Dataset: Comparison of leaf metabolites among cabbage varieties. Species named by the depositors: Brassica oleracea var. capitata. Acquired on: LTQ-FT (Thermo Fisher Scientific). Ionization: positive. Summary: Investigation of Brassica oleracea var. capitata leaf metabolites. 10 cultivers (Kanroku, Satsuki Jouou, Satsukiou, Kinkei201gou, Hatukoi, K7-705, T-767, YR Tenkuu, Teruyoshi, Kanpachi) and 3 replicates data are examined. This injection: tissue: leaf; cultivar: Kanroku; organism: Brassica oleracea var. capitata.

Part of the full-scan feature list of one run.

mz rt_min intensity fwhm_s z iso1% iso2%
540.623 46.90 6.9e3 13 - - -
609.270 46.93 3.6e4 116 - - -
266.232 46.93 2.1e4 12 - - -
726.443 46.93 1.7e4 11 - - -
381.035 46.96 3.9e4 18 - - -
1142.661 46.96 1.2e4 23 - - -
981.474 46.96 6.4e3 14 - - -
327.271 46.99 2.5e4 19 - - -
852.561 46.99 1.4e4 26 - - -
810.436 46.99 1.2e4 33 2 88 -
851.548 46.99 1.0e4 38 - - -
378.018 46.99 1.0e4 12 - - -
1118.795 46.99 7.2e3 14 - - -
309.998 47.02 2.3e4 19 - - -
757.520 47.02 9.0e3 9 - - -
757.543 47.02 7.2e3 21 - - -
540.926 47.02 6.1e3 31 - - -
1123.535 47.05 1.0e4 7 - - -
537.149 47.08 1.6e4 81 - - -
699.460 47.08 8.9e3 28 - - -
811.439 47.08 6.1e3 12 - - -
266.232 47.14 2.0e4 12 - - -
359.756 47.14 1.1e4 9 - - -
653.381 47.14 1.0e4 24 - - -
223.506 47.14 7.4e3 25 - - -
657.412 47.16 1.5e4 26 - - -
717.471 47.19 7.6e3 14 - - -
1121.640 47.19 7.1e3 12 1 84 -
307.994 47.19 4.7e3 9 - - -
327.271 47.22 2.6e4 12 - - -
309.997 47.22 2.3e4 12 - - -
495.114 47.25 3.0e4 53 - - -
811.401 47.25 2.0e4 17 - - -
376.021 47.25 1.8e4 12 - - -
235.185 47.25 1.1e4 21 - - -
308.000 47.28 3.5e4 36 - - -
269.809 47.28 1.3e4 16 - - -
1125.614 47.28 1.1e4 17 - - -
810.342 47.28 7.3e3 17 - - -
1125.762 47.31 6.9e3 9 - - -
631.397 47.34 9.4e3 29 - - -
380.027 47.37 2.6e4 9 - - -
613.483 47.37 6.9e3 10 - - -
266.232 47.40 2.1e4 14 - - -
663.453 47.40 1.1e4 29 - - -
382.029 47.43 3.4e4 40 - - -
630.192 47.43 1.1e4 36 - - -
1139.695 47.43 9.6e3 37 1 85 -
345.282 47.45 1.2e4 9 - - -
309.997 47.48 2.3e4 14 - - -
776.232 47.48 1.1e4 14 - - -
556.173 47.51 2.2e4 56 - - -
639.398 47.51 1.0e4 19 - - -
595.473 47.54 8.2e3 15 - - -
710.472 47.54 7.9e3 15 - - -
379.047 47.54 6.6e3 29 - - -
1103.639 47.54 6.1e3 19 - - -
310.310 47.57 1.7e4 12 - - -
836.537 47.57 8.9e3 24 - - -
680.479 47.60 1.0e4 15 - - -
835.519 47.62 7.7e3 16 - - -
327.271 47.65 2.8e4 31 - - -
223.506 47.65 1.1e4 26 - - -
1121.640 47.65 9.4e3 17 - - -
540.930 47.65 7.1e3 26 - - -
382.037 47.65 6.1e3 19 - - -
811.440 47.65 5.9e3 12 - - -
555.175 47.68 2.7e4 132 - - -
717.470 47.68 1.3e4 53 - - -
376.052 47.71 9.5e3 45 - - -
1126.619 47.71 8.2e3 14 - - -
266.232 47.74 1.8e4 9 - - -
663.454 47.74 8.1e3 7 - - -
758.561 47.74 7.3e3 7 - - -
1120.658 47.74 6.6e3 16 - - -
760.593 47.77 1.8e4 42 - - -
683.465 47.77 1.7e4 14 - - -
897.628 47.77 1.4e4 19 - - -
377.047 47.77 1.1e4 28 - - -
758.499 47.77 1.1e4 12 - - -
235.165 47.80 1.9e4 43 - - -
810.939 47.80 1.1e4 12 - - -
1101.634 47.80 1.1e4 29 - - -
1125.726 47.80 8.7e3 16 - - -
391.284 47.80 7.7e3 14 - - -
579.269 47.80 7.3e3 7 - - -
707.431 47.80 7.0e3 18 - - -
469.353 47.83 3.0e4 17 - - -
310.310 47.83 2.5e4 12 - - -
855.502 47.83 9.6e3 38 - - -
540.601 47.83 9.0e3 25 - - -
309.997 47.86 2.4e4 26 - - -
381.040 47.86 5.2e3 11 - - -
541.281 47.89 2.7e4 93 - - -
663.410 47.89 1.5e4 23 - - -
1104.705 47.92 1.2e4 42 - - -
710.473 47.92 8.9e3 11 - - -
698.447 47.95 3.0e4 21 - - -
380.038 47.98 2.4e4 18 - - -
353.268 47.98 2.4e4 9 - - -
269.808 47.98 1.1e4 16 - - -
750.507 47.98 1.0e4 38 - - -
739.455 47.98 8.2e3 15 - - -
1123.715 48.01 3.8e4 22 - - -
310.310 48.01 1.8e4 16 - - -
710.449 48.01 1.5e4 18 - - -
1139.578 48.01 1.4e4 37 - - -
1128.685 48.01 1.3e4 18 - - -
712.492 48.01 1.2e4 22 - - -
852.561 48.01 8.9e3 9 - - -
1118.765 48.01 8.6e3 33 - - -
1139.729 48.01 7.7e3 18 - - -
309.997 48.04 2.6e4 28 - - -
726.345 48.04 2.3e4 13 - - -
612.289 48.04 8.4e3 28 - - -
709.449 48.04 7.3e3 41 - - -
693.421 48.07 1.8e4 11 - - -
1066.642 48.07 1.3e4 38 - - -
761.597 48.07 1.0e4 13 - - -
726.300 48.07 8.3e3 33 - - -
714.507 48.10 3.6e4 77 1 37 -
308.000 48.10 3.2e4 36 - - -
551.853 48.13 1.7e4 22 - - -
724.454 48.13 6.3e3 19 - - -
382.029 48.16 3.1e4 45 - - -
311.994 48.16 9.2e3 11 - - -
249.206 48.16 9.1e3 11 - - -
628.171 48.16 8.8e3 142 - - -
1084.660 48.19 2.4e4 17 1 73 -
850.252 48.19 1.1e4 28 - - -
810.938 48.19 8.4e3 19 - - -
327.271 48.22 2.3e4 11 - - -
740.523 48.22 9.4e3 26 - - -
376.022 48.25 1.6e4 30 - - -
1102.615 48.25 1.0e4 30 - - -
818.414 48.28 1.5e4 10 - - -
379.047 48.28 7.2e3 15 - - -
376.051 48.28 7.0e3 29 - - -
738.549 48.32 1.7e4 49 - - -
609.270 48.35 2.4e4 35 - - -
609.238 48.35 1.0e4 31 - - -
1139.730 48.38 8.3e3 20 - - -
811.902 48.38 6.2e3 22 - - -
718.574 48.41 3.3e4 51 - - -
377.048 48.41 1.1e4 31 - - -
1125.728 48.41 9.7e3 17 - - -
716.534 48.44 4.4e4 48 - - -
1040.632 48.44 3.5e4 20 1 62 -
716.553 48.44 2.8e4 44 1 39 -
235.165 48.44 1.6e4 9 - - -
716.583 48.47 3.1e4 20 - - -
327.271 48.47 3.1e4 20 - - -
308.000 48.50 3.7e4 22 - - -
382.029 48.50 3.2e4 24 - - -
997.609 48.50 2.5e4 18 - - -
266.232 48.50 2.3e4 35 - - -
376.021 48.50 1.9e4 14 - - -
1324.841 48.50 1.8e4 56 1 94 50
345.282 48.50 1.7e4 28 - - -
960.662 48.50 9.9e3 17 - - -
1432.126 48.50 9.6e3 11 - - -
686.449 48.50 8.2e3 16 - - -
707.431 48.50 5.7e3 20 - - -
480.158 48.56 9.4e3 41 - - -
235.174 48.59 1.4e4 55 - - -
996.605 48.62 3.0e4 20 - - -
608.268 48.62 1.0e4 24 - - -
1169.198 48.62 8.1e3 11 - - -
698.448 48.65 3.3e4 22 1 49 -
309.997 48.65 2.5e4 46 - - -
311.994 48.65 9.9e3 67 - - -
308.000 48.68 3.4e4 20 - - -
952.578 48.68 3.3e4 18 - - -
717.537 48.68 1.6e4 48 - - -
1220.781 48.68 8.8e3 13 - - -
717.601 48.68 7.4e3 56 - - -
235.165 48.71 1.9e4 25 - - -
555.175 48.71 1.9e4 39 - - -
1168.697 48.71 1.2e4 15 - - -
693.421 48.71 1.2e4 16 - - -
710.448 48.71 1.1e4 18 - - -
430.370 48.71 6.6e3 15 - - -
698.412 48.71 6.3e3 11 - - -
960.662 48.74 1.4e4 52 - - -
1125.762 48.74 8.9e3 81 - - -
610.306 48.74 8.7e3 130 - - -
810.939 48.77 1.2e4 53 - - -
1139.694 48.77 1.2e4 18 - - -
1101.766 48.77 1.0e4 112 - - -
1139.618 48.77 9.9e3 14 - - -
1127.688 48.77 9.8e3 14 - - -
378.048 48.77 9.6e3 49 - - -
540.593 48.77 7.9e3 60 - - -
495.114 48.80 3.5e4 97 - - -
308.000 48.80 3.2e4 21 - - -
266.232 48.80 1.8e4 16 - - -
630.191 48.80 1.4e4 49 - - -
381.035 48.84 4.4e4 27 1 15 -
327.271 48.84 2.3e4 16 - - -
953.582 48.84 2.0e4 16 - - -
752.523 48.84 1.4e4 32 - - -
727.329 48.84 1.2e4 88 - - -
619.528 48.84 8.0e3 14 - - -
1101.614 48.86 1.6e4 38 - - -
1139.571 48.86 1.5e4 45 1 76 -
663.454 48.86 8.8e3 12 - - -
556.173 48.92 1.6e4 36 - - -
382.029 48.95 3.5e4 35 - - -
908.553 48.95 2.9e4 14 1 62 -
683.465 48.95 1.3e4 32 - - -
266.233 48.95 1.1e4 11 - - -
496.117 48.95 1.0e4 16 - - -
269.812 48.95 9.6e3 16 - - -
359.753 48.98 1.3e4 19 - - -
703.214 49.01 1.3e4 46 - - -
716.511 49.01 9.5e3 76 - - -
725.495 49.04 1.5e4 47 - - -
539.623 49.04 1.3e4 37 - - -
864.527 49.07 3.1e4 18 1 55 -
609.269 49.07 2.0e4 21 - - -
727.511 49.07 1.5e4 50 - - -
266.232 49.10 2.0e4 11 - - -
381.035 49.16 4.3e4 19 - - -
308.000 49.16 3.0e4 16 - - -
235.165 49.16 2.0e4 10 - - -
783.574 49.16 1.6e4 38 - - -
430.371 49.16 1.1e4 30 - - -
1124.537 49.16 1.0e4 64 - - -
1318.760 49.16 7.6e3 7 - - -
1124.722 49.19 3.3e4 124 - - -
327.271 49.19 2.7e4 21 - - -
597.488 49.19 1.1e4 38 - - -
727.395 49.19 5.7e3 24 - - -
820.501 49.21 1.8e4 16 - - -
818.413 49.21 1.3e4 58 - - -
704.210 49.21 5.5e3 7 - - -
782.570 49.24 3.4e4 100 - - -
1495.787 49.24 1.5e4 140 - - -
377.025 49.24 4.9e3 21 - - -
379.046 49.27 1.2e4 17 - - -
1139.696 49.27 1.1e4 12 - - -
540.593 49.27 6.0e3 16 - - -
1066.641 49.30 1.4e4 57 - - -
640.286 49.30 9.9e3 26 - - -
777.231 49.30 8.3e3 9 - - -
757.559 49.30 7.4e3 19 - - -
327.271 49.33 2.1e4 8 - - -
345.282 49.33 1.6e4 23 - - -
378.018 49.33 1.2e4 24 - - -
833.518 49.33 1.0e4 10 - - -
726.299 49.33 6.3e3 15 - - -
551.852 49.36 1.1e4 10 - - -
381.035 49.39 4.3e4 14 - - -
309.997 49.39 2.5e4 12 - - -
463.131 49.39 1.3e4 78 - - -
539.627 49.39 1.2e4 10 - - -
425.214 49.41 4.6e4 7 1 28 -
609.238 49.41 1.2e4 41 - - -
359.749 49.44 1.2e4 14 - - -
827.441 49.47 2.5e4 10 - - -
1011.505 49.47 1.9e4 10 - - -
782.535 49.47 7.3e3 14 - - -
441.188 49.50 3.7e4 10 - - -
403.238 49.50 3.1e4 10 - - -
487.301 49.50 3.0e4 10 - - -
327.271 49.50 2.0e4 31 - - -
403.242 49.50 1.3e4 7 - - -
380.027 49.53 2.3e4 23 - - -
382.037 49.53 8.5e3 28 - - -
726.344 49.56 1.2e4 19 - - -
1019.750 49.56 1.0e4 30 - - -
1139.620 49.56 1.0e4 20 - - -
223.507 49.56 9.1e3 12 - - -
611.167 49.56 8.7e3 21 - - -
309.997 49.59 2.4e4 14 - - -
307.993 49.59 7.4e3 16 - - -
379.049 49.59 6.8e3 14 - - -
609.270 49.62 1.9e4 11 - - -
1124.525 49.62 6.9e3 9 - - -
765.519 49.65 2.8e4 29 - - -
1184.669 49.65 2.4e4 41 - - -
726.377 49.67 1.7e4 11 1 47 -
826.560 49.67 1.1e4 45 - - -
311.995 49.67 1.0e4 47 - - -
308.000 49.70 3.6e4 34 - - -
1184.168 49.70 3.6e4 40 - - -
378.046 49.70 2.9e4 7 - - -
376.021 49.70 2.8e4 11 - - -
378.018 49.70 2.1e4 17 - - -
610.296 49.70 9.5e3 15 - - -
769.451 49.70 8.4e3 41 - - -
1356.732 49.70 7.0e3 11 - - -
1219.780 49.74 2.5e4 71 - - -
266.233 49.74 1.6e4 83 - - -
765.554 49.74 1.5e4 23 - - -
1102.638 49.74 1.1e4 16 - - -
1021.767 49.74 8.2e3 14 - - -
1357.787 49.77 2.9e4 29 - - -
606.306 49.77 2.6e4 11 - - -
309.997 49.77 2.5e4 9 - - -
1122.537 49.77 2.0e4 33 - - -
1494.009 49.77 1.7e4 18 - - -
764.464 49.77 1.6e4 18 1 48 -
778.548 49.77 1.5e4 25 - - -
1118.764 49.77 1.4e4 87 1 58 -
769.470 49.77 9.3e3 33 - - -
249.206 49.77 9.0e3 20 - - -
1043.655 49.77 8.5e3 31 - - -
381.040 49.77 6.7e3 15 - - -
864.585 49.80 3.0e4 24 1 62 -
811.402 49.80 8.4e3 11 - - -
764.514 49.83 4.4e4 36 - - -
1084.691 49.83 3.4e4 209 - - -
1183.666 49.83 2.4e4 29 - - -
585.430 49.83 2.3e4 29 1 49 22
1041.780 49.83 1.8e4 22 1 77 -
1185.173 49.83 1.3e4 18 - - -
1125.539 49.83 8.9e3 24 - - -
747.489 49.83 7.4e3 13 - - -
377.050 49.83 7.1e3 29 - - -
585.441 49.86 1.9e4 7 - - -
626.478 49.89 2.8e4 31 - - -
627.482 49.89 2.1e4 24 - - -
817.559 49.89 1.9e4 27 - - -
585.472 49.89 1.6e4 24 - - -
1101.632 49.89 1.6e4 73 1 53 -
1119.651 49.89 1.1e4 106 - - -
611.263 49.89 5.6e3 11 - - -
1065.638 49.92 2.6e4 40 - - -
785.461 49.92 2.3e4 34 - - -
1495.009 49.92 1.6e4 17 - - -
377.046 49.92 1.3e4 47 - - -
597.487 49.92 1.1e4 34 - - -
1220.785 49.92 1.0e4 18 - - -
1083.618 49.92 6.8e3 45 - - -
1127.692 49.92 6.1e3 7 - - -
1083.688 49.95 4.4e4 267 - - -
1218.777 49.95 2.8e4 139 - - -
376.022 49.95 2.1e4 31 - - -
1118.793 49.95 8.4e3 44 - - -
308.000 49.98 3.7e4 13 - - -
695.465 49.98 7.1e3 9 - - -
309.998 50.01 2.7e4 16 - - -
327.271 50.01 1.1e4 23 - - -
380.045 50.01 9.9e3 24 - - -
556.443 50.04 1.6e4 11 - - -
1358.783 50.04 8.6e3 14 - - -
1200.767 50.04 6.4e3 7 - - -
235.165 50.07 1.7e4 38 - - -
664.491 50.07 1.2e4 42 - - -
1101.612 50.10 1.4e4 55 - - -
235.185 50.10 1.0e4 18 - - -
610.296 50.10 9.9e3 14 - - -
379.048 50.10 8.4e3 16 - - -
727.325 50.10 6.6e3 14 - - -
378.057 50.13 5.0e3 14 - - -
629.194 50.16 2.4e4 104 - - -
1125.764 50.16 9.2e3 20 - - -
1120.654 50.16 6.7e3 14 - - -
308.000 50.19 3.2e4 9 - - -
512.416 50.19 1.8e4 11 - - -
1019.752 50.19 1.2e4 22 - - -
611.168 50.19 8.2e3 14 - - -
708.468 50.22 2.0e4 76 - - -
986.605 50.22 1.1e4 11 - - -
382.029 50.28 3.5e4 67 - - -
818.413 50.28 1.3e4 25 - - -
608.267 50.28 1.3e4 37 - - -
540.627 50.28 7.5e3 23 - - -
824.543 50.28 6.8e3 16 - - -
308.000 50.31 3.4e4 7 - - -
1102.616 50.31 9.4e3 60 - - -
609.270 50.34 2.5e4 33 - - -
1066.641 50.34 1.5e4 13 - - -
1107.675 50.34 1.4e4 140 - - -
377.908 50.34 6.5e3 20 - - -
733.531 50.40 4.0e4 26 - - -
1101.612 50.40 1.1e4 41 - - -
707.434 50.40 7.0e3 31 - - -
380.015 50.40 5.7e3 26 - - -
780.555 50.43 3.7e4 71 1 67 -
468.390 50.43 2.3e4 13 - - -
1200.766 50.43 6.6e3 16 - - -
777.233 50.46 8.1e3 44 - - -
1464.120 50.49 3.3e4 22 1 77 -
1340.836 50.49 3.1e4 31 1 80 43
610.296 50.49 1.0e4 15 - - -
1100.714 50.52 3.6e4 266 - - -
754.544 50.52 2.5e4 26 1 23 -
1176.194 50.52 2.2e4 29 2 120 -
1085.693 50.52 1.5e4 44 - - -
1318.759 50.52 1.3e4 44 - - -
1141.579 50.52 6.8e3 11 - - -
733.550 50.55 2.4e4 18 - - -
826.560 50.55 1.1e4 26 - - -
1060.682 50.55 1.1e4 24 - - -
237.187 50.55 1.0e4 17 - - -
732.500 50.58 2.8e4 26 1 31 -
850.252 50.58 1.4e4 53 - - -
497.111 50.58 1.3e4 37 - - -
